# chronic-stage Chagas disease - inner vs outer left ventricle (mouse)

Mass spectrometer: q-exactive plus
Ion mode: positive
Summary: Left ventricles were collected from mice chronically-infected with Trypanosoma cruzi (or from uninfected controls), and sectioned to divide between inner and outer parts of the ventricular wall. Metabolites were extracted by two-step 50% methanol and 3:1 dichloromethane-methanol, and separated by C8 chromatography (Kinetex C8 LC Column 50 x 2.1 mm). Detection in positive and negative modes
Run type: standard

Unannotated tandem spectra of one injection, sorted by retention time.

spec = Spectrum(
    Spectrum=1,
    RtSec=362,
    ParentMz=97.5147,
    mz=np.array([56.9655, 56.9429, 72.9376, 70.0657]),
    int=np.array([100.0, 15.6, 8.7, 5.6])
)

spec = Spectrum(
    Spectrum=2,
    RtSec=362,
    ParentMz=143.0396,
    mz=np.array([120.0237, 118.9674, 114.9660, 138.0342, 72.9377, 97.0080, 113.9638, 73.9380, 56.9429, 57.9433, 90.9481, 78.9975, 132.9755, 91.9485, 100.9571, 59.9310, 102.0134, 119.9676, 116.9516, 127.9680, 119.9757, 60.9872]),
    int=np.array([100.0, 74.9, 52.8, 43.8, 38.5, 37.8, 33.7, 31.7, 29.9, 25.6, 23.5, 19.0, 18.0, 12.2, 12.1, 11.2, 10.7, 6.3, 5.4, 4.3, 4.3, 4.2])
)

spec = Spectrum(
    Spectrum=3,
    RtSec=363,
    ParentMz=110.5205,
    mz=np.array([87.0044, 88.0046, 97.0098, 77.9992, 96.0096, 72.9376]),
    int=np.array([100.0, 41.4, 22.9, 15.3, 10.3, 6.9])
)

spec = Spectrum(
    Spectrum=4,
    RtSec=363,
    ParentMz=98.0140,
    mz=np.array([56.9655, 56.9427, 72.9376]),
    int=np.array([100.0, 14.5, 6.5])
)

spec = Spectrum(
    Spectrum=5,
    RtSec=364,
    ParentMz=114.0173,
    mz=np.array([72.9376, 90.9480, 79.0546]),
    int=np.array([100.0, 25.9, 4.4])
)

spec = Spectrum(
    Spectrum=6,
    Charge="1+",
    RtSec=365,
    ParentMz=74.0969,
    mz=np.array([74.0969, 56.0502, 57.0342, 57.0705]),
    int=np.array([100.0, 25.9, 7.4, 1.7])
)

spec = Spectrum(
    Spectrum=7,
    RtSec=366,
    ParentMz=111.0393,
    mz=np.array([88.0046, 97.0098, 87.0044, 78.9993]),
    int=np.array([100.0, 52.1, 9.6, 5.2])
)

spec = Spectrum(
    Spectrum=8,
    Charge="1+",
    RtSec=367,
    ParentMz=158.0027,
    mz=np.array([125.0025, 97.0079, 106.9921, 78.9975, 130.0078, 148.0183, 120.0236, 74.9380, 115.9641]),
    int=np.array([100.0, 75.3, 71.1, 29.4, 13.9, 11.9, 7.3, 6.5, 5.1])
)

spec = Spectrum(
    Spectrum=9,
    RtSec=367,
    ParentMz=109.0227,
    mz=np.array([86.0067, 77.0015, 95.0120, 98.0138, 74.9980, 67.0547, 71.9407]),
    int=np.array([100.0, 12.9, 12.5, 9.2, 6.3, 4.8, 4.7])
)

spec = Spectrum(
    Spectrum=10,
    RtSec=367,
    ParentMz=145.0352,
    mz=np.array([121.9662, 62.9297, 122.0192, 103.9558]),
    int=np.array([100.0, 43.2, 27.0, 16.4])
)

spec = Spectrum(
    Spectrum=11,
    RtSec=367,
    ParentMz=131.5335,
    mz=np.array([122.0193, 99.0035, 97.0079, 78.9975, 86.0968, 80.9931, 104.0087, 90.9036]),
    int=np.array([100.0, 50.6, 13.4, 6.8, 6.0, 5.3, 5.0, 4.7])
)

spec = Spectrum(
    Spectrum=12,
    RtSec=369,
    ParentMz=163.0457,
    mz=np.array([140.0297, 163.0456, 139.9820, 116.9663, 121.9579, 80.9455, 122.0192, 138.0341, 80.9318, 98.9559]),
    int=np.array([100.0, 50.4, 35.7, 21.7, 16.6, 13.8, 8.1, 7.5, 6.0, 4.2])
)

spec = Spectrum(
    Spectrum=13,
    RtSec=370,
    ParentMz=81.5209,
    mz=np.array([56.9655, 79.0549, 54.0347, 53.0394]),
    int=np.array([100.0, 41.4, 35.5, 12.7])
)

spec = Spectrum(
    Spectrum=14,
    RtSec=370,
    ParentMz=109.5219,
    mz=np.array([87.0044, 96.0096, 77.9991]),
    int=np.array([100.0, 12.1, 12.0])
)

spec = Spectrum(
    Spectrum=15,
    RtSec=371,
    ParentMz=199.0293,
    mz=np.array([125.0025, 106.9922, 158.0027, 97.0079, 176.0132, 78.9975, 74.0969, 129.9789, 148.0184, 130.0080, 175.9850, 157.9750, 100.0758]),
    int=np.array([100.0, 60.8, 54.4, 39.1, 20.9, 17.6, 16.9, 10.6, 9.4, 7.8, 5.8, 4.7, 4.2])
)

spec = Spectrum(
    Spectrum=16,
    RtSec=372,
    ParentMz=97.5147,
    mz=np.array([56.9655, 72.9376, 56.9428, 70.0657, 69.0453]),
    int=np.array([100.0, 15.5, 14.1, 6.8, 4.0])
)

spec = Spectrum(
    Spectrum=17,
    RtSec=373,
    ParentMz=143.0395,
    mz=np.array([120.0236, 138.0341, 97.0078, 114.9656, 78.9975, 72.9376, 56.9429, 118.9673, 102.0132, 113.9639, 73.9380, 57.9433, 60.9871, 132.9758, 90.9481, 91.9486]),
    int=np.array([100.0, 52.8, 39.7, 23.8, 20.2, 18.7, 15.7, 13.9, 13.2, 12.6, 11.1, 10.9, 8.1, 7.3, 6.6, 5.4])
)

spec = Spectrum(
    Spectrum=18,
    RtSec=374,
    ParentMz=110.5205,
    mz=np.array([87.0044, 88.0046, 97.0098, 77.9992, 96.0096, 72.9376]),
    int=np.array([100.0, 28.8, 14.9, 13.0, 12.2, 7.2])
)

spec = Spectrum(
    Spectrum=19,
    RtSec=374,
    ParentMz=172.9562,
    mz=np.array([122.0192, 150.0140, 149.9402, 90.9035, 132.0034, 99.0035, 131.9297, 145.0350, 172.9561, 104.0087, 80.9931, 108.9140]),
    int=np.array([100.0, 83.3, 45.6, 44.8, 38.4, 31.3, 30.8, 7.5, 7.1, 5.7, 4.9, 4.1])
)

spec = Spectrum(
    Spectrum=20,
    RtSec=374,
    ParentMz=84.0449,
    mz=np.array([84.0448, 56.0502]),
    int=np.array([100.0, 21.5])
)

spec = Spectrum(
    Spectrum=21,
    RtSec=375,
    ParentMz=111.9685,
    mz=np.array([89.0023, 70.9423, 98.0075, 88.9527, 111.9685, 88.0046, 97.0098, 79.9970]),
    int=np.array([100.0, 64.8, 57.0, 21.0, 10.1, 10.0, 4.3, 4.2])
)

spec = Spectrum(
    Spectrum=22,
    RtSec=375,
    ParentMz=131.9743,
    mz=np.array([122.0193, 99.0035, 97.0079, 86.0968, 90.9035, 80.9931, 78.9975, 104.0088]),
    int=np.array([100.0, 57.2, 12.3, 8.7, 6.9, 5.6, 5.4, 4.2])
)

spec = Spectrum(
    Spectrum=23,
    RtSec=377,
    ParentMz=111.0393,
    mz=np.array([88.0046, 97.0098, 87.0044, 78.9993]),
    int=np.array([100.0, 47.2, 11.4, 4.2])
)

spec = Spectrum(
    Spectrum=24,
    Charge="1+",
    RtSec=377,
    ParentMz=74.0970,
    mz=np.array([74.0969, 56.0502, 57.0342, 57.0706]),
    int=np.array([100.0, 22.1, 7.6, 1.6])
)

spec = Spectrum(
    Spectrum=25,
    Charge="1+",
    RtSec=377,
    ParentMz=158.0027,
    mz=np.array([125.0025, 97.0079, 106.9921, 78.9975, 130.0078, 148.0182, 120.0236]),
    int=np.array([100.0, 72.1, 70.4, 28.4, 8.8, 7.8, 5.0])
)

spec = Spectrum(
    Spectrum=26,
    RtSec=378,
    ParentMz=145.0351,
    mz=np.array([121.9661, 62.9297, 122.0192, 103.9558]),
    int=np.array([100.0, 43.3, 33.3, 16.4])
)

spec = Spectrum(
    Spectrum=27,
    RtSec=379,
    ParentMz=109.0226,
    mz=np.array([86.0067, 95.0120, 77.0016, 67.0548, 70.9423, 81.0704]),
    int=np.array([100.0, 14.8, 13.3, 6.9, 5.2, 4.8])
)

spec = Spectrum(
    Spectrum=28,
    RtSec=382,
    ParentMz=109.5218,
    mz=np.array([87.0044, 77.9992, 96.0099, 72.9376]),
    int=np.array([100.0, 11.7, 11.6, 4.6])
)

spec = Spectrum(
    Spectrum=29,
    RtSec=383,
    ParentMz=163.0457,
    mz=np.array([139.9819, 140.0296, 116.9662, 80.9455, 163.0456, 98.9558, 122.0191, 138.0340]),
    int=np.array([100.0, 80.0, 62.9, 35.9, 34.8, 11.2, 6.5, 5.8])
)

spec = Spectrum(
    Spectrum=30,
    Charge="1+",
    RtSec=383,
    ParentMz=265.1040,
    mz=np.array([265.1044, 208.8827, 226.8945, 113.9636, 72.9377, 254.8878, 223.9771, 197.8905, 180.8880, 200.9191, 223.9408]),
    int=np.array([100.0, 55.5, 42.2, 23.7, 12.8, 10.5, 10.2, 9.6, 8.4, 7.5, 6.4])
)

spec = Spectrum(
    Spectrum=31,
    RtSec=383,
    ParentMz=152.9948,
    mz=np.array([111.9685, 70.9423, 129.9789, 88.9527, 152.9947]),
    int=np.array([100.0, 83.7, 28.1, 28.1, 6.1])
)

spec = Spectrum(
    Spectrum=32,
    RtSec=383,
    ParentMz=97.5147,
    mz=np.array([56.9655, 56.9429, 72.9376, 86.0067, 70.0657]),
    int=np.array([100.0, 12.0, 10.2, 9.9, 5.6])
)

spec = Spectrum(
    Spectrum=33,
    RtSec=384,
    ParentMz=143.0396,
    mz=np.array([120.0236, 138.0341, 97.0079, 114.9660, 78.9975, 72.9376, 56.9429, 73.9381, 113.9638, 57.9433, 90.9480, 118.9675, 102.0132, 60.9872, 132.9769, 91.9485]),
    int=np.array([100.0, 43.9, 39.3, 28.9, 25.9, 25.5, 21.8, 18.7, 15.6, 13.7, 12.7, 12.4, 11.9, 9.8, 9.6, 7.1])
)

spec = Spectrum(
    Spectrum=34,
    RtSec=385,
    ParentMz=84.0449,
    mz=np.array([84.0448, 56.0502]),
    int=np.array([100.0, 23.3])
)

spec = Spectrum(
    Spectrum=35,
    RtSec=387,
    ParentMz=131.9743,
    mz=np.array([122.0193, 99.0035, 97.0079, 90.9036, 86.0968, 78.9975, 80.9931, 104.0087]),
    int=np.array([100.0, 50.8, 13.7, 9.9, 9.0, 5.4, 5.3, 4.4])
)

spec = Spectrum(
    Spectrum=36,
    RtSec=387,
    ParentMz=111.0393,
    mz=np.array([88.0046, 97.0098, 87.0044]),
    int=np.array([100.0, 56.0, 6.4])
)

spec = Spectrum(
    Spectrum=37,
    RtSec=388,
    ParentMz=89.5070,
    mz=np.array([87.0044, 72.9376, 77.9991, 72.0813, 55.9350]),
    int=np.array([100.0, 34.1, 14.8, 8.5, 6.1])
)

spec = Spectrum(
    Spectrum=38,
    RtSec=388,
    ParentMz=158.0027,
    mz=np.array([125.0025, 97.0079, 106.9921, 78.9975, 111.9684, 148.0183, 130.0078, 129.9789]),
    int=np.array([100.0, 70.9, 69.7, 26.4, 9.7, 5.1, 5.0, 4.5])
)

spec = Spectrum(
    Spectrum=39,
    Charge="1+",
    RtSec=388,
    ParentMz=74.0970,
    mz=np.array([74.0969, 56.0502, 57.0342, 57.0706]),
    int=np.array([100.0, 26.5, 9.0, 2.4])
)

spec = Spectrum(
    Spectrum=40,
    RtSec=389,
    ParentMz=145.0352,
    mz=np.array([121.9662, 122.0193, 62.9297, 103.9558, 97.0079, 78.9975]),
    int=np.array([100.0, 52.3, 41.8, 15.2, 5.3, 4.1])
)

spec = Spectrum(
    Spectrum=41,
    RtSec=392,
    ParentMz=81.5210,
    mz=np.array([56.9655, 79.0546]),
    int=np.array([100.0, 8.5])
)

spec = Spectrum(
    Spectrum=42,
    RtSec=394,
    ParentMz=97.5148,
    mz=np.array([56.9655, 86.0067, 72.9377, 56.9429, 70.0657]),
    int=np.array([100.0, 28.0, 10.1, 9.9, 5.9])
)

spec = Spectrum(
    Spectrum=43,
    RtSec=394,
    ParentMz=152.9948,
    mz=np.array([111.9685, 70.9423, 88.9527, 129.9789, 111.0442, 108.9613]),
    int=np.array([100.0, 82.8, 30.0, 28.3, 4.5, 4.1])
)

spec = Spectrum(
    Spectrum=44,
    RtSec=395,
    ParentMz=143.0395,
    mz=np.array([120.0236, 114.9660, 97.0079, 72.9376, 56.9429, 138.0341, 73.9381, 113.9638, 78.9975, 57.9434, 90.9480, 132.9756, 118.9674, 102.0132, 91.9485, 60.9871, 131.9741]),
    int=np.array([100.0, 37.1, 35.4, 34.2, 27.1, 26.2, 22.4, 21.2, 18.1, 16.9, 16.6, 15.2, 13.4, 9.7, 8.7, 7.5, 4.1])
)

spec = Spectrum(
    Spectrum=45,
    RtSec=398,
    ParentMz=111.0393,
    mz=np.array([88.0046, 97.0098, 78.9994]),
    int=np.array([100.0, 57.6, 4.1])
)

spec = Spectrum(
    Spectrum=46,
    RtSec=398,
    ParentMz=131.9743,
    mz=np.array([122.0193, 99.0035, 90.9035, 97.0079, 86.0968, 80.9930, 78.9974]),
    int=np.array([100.0, 52.9, 15.3, 13.3, 9.5, 5.8, 5.5])
)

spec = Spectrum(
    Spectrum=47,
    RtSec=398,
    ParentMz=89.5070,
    mz=np.array([87.0044, 72.9376, 77.9992, 72.0813, 55.9351]),
    int=np.array([100.0, 31.3, 14.6, 5.0, 4.8])
)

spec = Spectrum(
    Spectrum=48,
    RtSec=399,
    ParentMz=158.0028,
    mz=np.array([125.0025, 97.0079, 106.9921, 78.9975, 111.9684, 129.9788, 70.9423, 116.9672, 88.9527, 54.9476]),
    int=np.array([100.0, 71.4, 69.7, 27.0, 19.9, 7.4, 6.5, 4.3, 4.0, 4.0])
)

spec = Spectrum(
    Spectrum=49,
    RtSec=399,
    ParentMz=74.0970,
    mz=np.array([74.0969, 56.0501, 57.0342, 57.0705]),
    int=np.array([100.0, 25.9, 9.6, 1.9])
)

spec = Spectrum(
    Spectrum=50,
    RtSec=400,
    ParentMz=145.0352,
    mz=np.array([121.9662, 122.0193, 62.9297, 103.9558, 97.0079]),
    int=np.array([100.0, 61.8, 42.9, 15.4, 7.0])
)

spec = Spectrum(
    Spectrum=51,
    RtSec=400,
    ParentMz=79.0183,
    mz=np.array([56.9655, 67.5104, 76.5157, 79.0219, 63.9983, 58.5051]),
    int=np.array([100.0, 15.7, 14.1, 11.5, 7.8, 7.5])
)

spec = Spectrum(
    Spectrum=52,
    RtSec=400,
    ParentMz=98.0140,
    mz=np.array([87.0044, 56.9655, 72.9376, 77.9992, 96.0097, 90.9481]),
    int=np.array([100.0, 29.7, 15.4, 15.3, 9.1, 7.9])
)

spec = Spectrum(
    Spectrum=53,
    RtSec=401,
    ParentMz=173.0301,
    mz=np.array([149.9402, 122.0192, 150.0140, 90.9035, 131.9297, 132.0035, 99.0035, 131.9746, 149.9597, 72.9376, 90.9481, 51.9407, 113.9637, 131.9508, 108.9139, 125.9641, 119.9508, 149.9840, 104.0088, 85.9457, 102.9485, 167.9713]),
    int=np.array([100.0, 95.2, 83.9, 83.6, 55.1, 35.4, 32.1, 27.7, 20.1, 12.8, 9.7, 7.7, 7.7, 7.7, 6.5, 6.4, 5.7, 5.7, 5.5, 5.4, 5.0, 4.6])
)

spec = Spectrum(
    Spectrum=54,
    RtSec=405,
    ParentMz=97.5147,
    mz=np.array([56.9655, 86.0068, 72.9377, 56.9429, 77.0015, 70.0656]),
    int=np.array([100.0, 39.4, 10.6, 10.0, 6.8, 6.3])
)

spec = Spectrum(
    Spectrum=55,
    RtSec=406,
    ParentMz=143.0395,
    mz=np.array([120.0236, 114.9658, 72.9377, 97.0079, 56.9429, 73.9381, 113.9638, 138.0339, 57.9434, 90.9481, 132.9762, 78.9975, 91.9484, 118.9675, 102.0132, 60.9870, 131.9751, 84.9601, 97.0651]),
    int=np.array([100.0, 50.6, 47.1, 38.9, 35.9, 29.2, 28.8, 26.4, 25.4, 22.2, 20.3, 18.0, 17.2, 15.6, 13.0, 8.0, 6.7, 6.5, 4.5])
)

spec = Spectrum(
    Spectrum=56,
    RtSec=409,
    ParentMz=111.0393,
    mz=np.array([88.0046, 97.0098]),
    int=np.array([100.0, 57.8])
)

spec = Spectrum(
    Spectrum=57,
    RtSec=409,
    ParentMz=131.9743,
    mz=np.array([122.0193, 99.0035, 90.9036, 97.0079, 86.0968, 78.9975, 80.9931, 60.9871, 104.0086]),
    int=np.array([100.0, 57.3, 16.0, 12.9, 11.7, 5.8, 5.4, 4.5, 4.3])
)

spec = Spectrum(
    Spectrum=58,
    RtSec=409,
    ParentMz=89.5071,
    mz=np.array([87.0044, 72.9376, 77.9992, 55.9351]),
    int=np.array([100.0, 30.2, 16.1, 6.0])
)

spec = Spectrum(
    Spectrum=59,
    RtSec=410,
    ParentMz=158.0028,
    mz=np.array([125.0025, 97.0079, 106.9922, 78.9975, 111.9685, 129.9788, 70.9423, 54.9476, 116.9668]),
    int=np.array([100.0, 68.8, 68.6, 26.6, 24.1, 7.9, 7.0, 5.1, 4.2])
)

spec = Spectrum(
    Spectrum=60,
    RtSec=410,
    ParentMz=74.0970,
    mz=np.array([74.0969, 56.0502, 57.0342, 58.0658, 57.0705, 59.0737]),
    int=np.array([100.0, 27.2, 10.1, 2.4, 1.5, 1.4])
)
